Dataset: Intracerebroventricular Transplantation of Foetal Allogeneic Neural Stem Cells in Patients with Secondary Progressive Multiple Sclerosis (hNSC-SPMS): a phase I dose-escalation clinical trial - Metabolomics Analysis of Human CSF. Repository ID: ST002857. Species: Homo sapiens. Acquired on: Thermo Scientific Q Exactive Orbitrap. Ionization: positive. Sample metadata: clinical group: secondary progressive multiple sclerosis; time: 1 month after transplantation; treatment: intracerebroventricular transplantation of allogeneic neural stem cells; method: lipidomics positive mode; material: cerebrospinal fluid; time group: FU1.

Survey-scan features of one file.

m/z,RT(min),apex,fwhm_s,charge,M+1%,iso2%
494.1724,1.93,7.4e6,6,1,39,22
477.1461,1.93,2.8e6,5,1,39,22
237.0791,1.93,1.8e6,10,-,-,-
522.2042,1.93,3.4e5,5,-,-,-
704.1898,1.95,5.7e5,5,1,50,-
480.1568,1.98,4.3e7,11,1,42,25
505.1771,1.98,7.4e6,6,1,42,25
415.0363,1.98,3.2e6,6,1,33,20
523.1873,1.98,1.5e6,6,1,40,19
507.0949,1.98,1.2e6,6,1,35,23
489.1457,1.98,1.2e6,11,1,31,-
359.0284,1.98,8.7e5,6,1,23,18
447.0996,1.98,8.1e5,5,1,35,22
547.2244,1.98,7.0e5,5,1,44,-
545.1203,1.98,6.2e5,6,1,49,37
486.1451,1.98,6.1e5,5,1,44,-
341.0169,1.98,5.9e5,10,-,-,-
433.1377,1.98,5.8e5,6,1,33,-
487.1669,1.98,3.7e5,5,1,41,-
326.9642,1.98,3.2e5,7,-,-,-
403.1270,2.00,1.7e6,5,1,30,15
431.0679,2.00,1.1e6,6,1,36,19
475.0941,2.00,5.4e5,5,1,42,-
420.1533,2.00,3.7e5,5,1,29,-
425.1094,2.00,3.7e5,5,-,-,-
449.0793,2.00,3.6e5,12,1,34,36
690.1400,2.02,1.4e6,5,1,67,39
284.2945,2.02,4.4e5,11,-,-,-
628.1940,2.06,1.4e8,5,1,59,44
669.2203,2.06,1.7e7,5,1,57,38
633.1492,2.06,5.9e6,5,1,56,39
611.1677,2.06,5.6e6,5,1,59,36
593.1572,2.06,3.7e6,5,1,56,-
656.2252,2.06,2.7e6,5,1,58,39
649.1232,2.06,1.9e6,5,1,53,40
642.2092,2.06,5.7e5,5,1,47,-
558.1351,2.08,1.5e6,6,-,-,-
387.3098,2.08,3.2e5,7,-,-,-
654.3309,2.12,2.5e6,6,1,36,-
637.3042,2.12,1.9e6,6,1,38,-
695.3568,2.12,7.0e5,5,1,34,37
149.0229,2.12,4.0e5,7,-,-,-
614.1430,2.14,8.5e5,7,1,60,36
371.1009,2.16,2.9e8,7,1,36,19
554.1755,2.16,2.3e8,6,1,51,35
537.1491,2.16,5.3e7,6,1,47,31
355.0695,2.16,4.1e7,7,1,25,15
519.1386,2.16,2.5e7,6,1,47,28
595.2018,2.16,1.5e7,10,1,50,31
559.1310,2.16,1.4e7,11,1,49,30
568.1910,2.16,9.3e6,6,1,45,31
415.1269,2.16,8.0e6,12,1,27,17
582.2067,2.16,5.6e6,11,1,45,29
315.0927,2.16,5.5e6,9,-,-,-
575.1047,2.16,3.5e6,10,1,52,37
375.0932,2.16,3.2e6,7,1,18,2
503.1072,2.16,2.7e6,6,1,41,30
224.0669,2.16,1.4e6,6,-,-,-
316.0921,2.16,9.1e5,9,-,-,-
317.0891,2.16,8.2e5,6,1,14,-
147.0656,2.16,7.5e5,9,-,-,-
341.0528,2.16,6.1e5,7,1,25,-
149.0446,2.16,4.9e5,13,-,-,-
359.0618,2.16,3.7e5,6,-,-,-
125.1000,2.16,3.5e5,6,-,-,-
553.8166,2.16,3.2e5,4,-,-,-
331.2836,2.18,4.7e5,6,1,28,-
579.1028,2.18,4.0e5,11,1,45,-
581.1142,2.18,3.4e5,13,1,44,33
523.0973,2.20,1.2e6,10,1,41,29
353.2661,2.20,1.1e6,6,1,21,-
635.1275,2.20,1.1e6,9,1,57,38
595.1366,2.20,1.1e6,5,1,42,-
618.1010,2.20,1.0e6,6,1,57,44
633.1720,2.20,7.4e5,4,-,-,-
313.2732,2.20,7.4e5,10,1,26,-
583.1544,2.20,5.7e5,6,1,45,30
655.1942,2.20,3.7e5,4,-,-,-
702.2126,2.24,2.7e7,5,1,64,48
743.2390,2.24,5.8e6,4,1,62,46
707.1678,2.24,1.2e6,4,-,-,-
730.2443,2.24,4.3e5,4,1,64,-
723.1421,2.24,3.5e5,5,-,-,-
668.1763,2.24,3.3e5,4,-,-,-
494.1726,2.26,9.4e6,6,1,43,23
477.1462,2.26,3.9e6,6,1,41,22
237.0791,2.26,2.2e6,6,-,-,-
499.1281,2.26,8.5e5,6,1,39,-
522.2042,2.26,5.0e5,6,1,31,-
373.0808,2.26,4.6e5,9,-,-,-
505.0863,2.26,4.0e5,17,1,47,-
338.3415,2.28,2.2e6,7,1,22,-
540.1238,2.28,1.3e6,9,1,38,25
535.1994,2.28,3.6e5,6,1,49,-
480.1568,2.32,4.5e7,6,1,43,26
463.1302,2.32,4.5e7,6,1,42,25
505.1771,2.32,1.3e7,6,1,44,24
429.0884,2.32,8.0e6,10,1,37,22
485.1122,2.32,7.7e6,6,1,37,23
415.0363,2.32,4.0e6,6,1,32,20
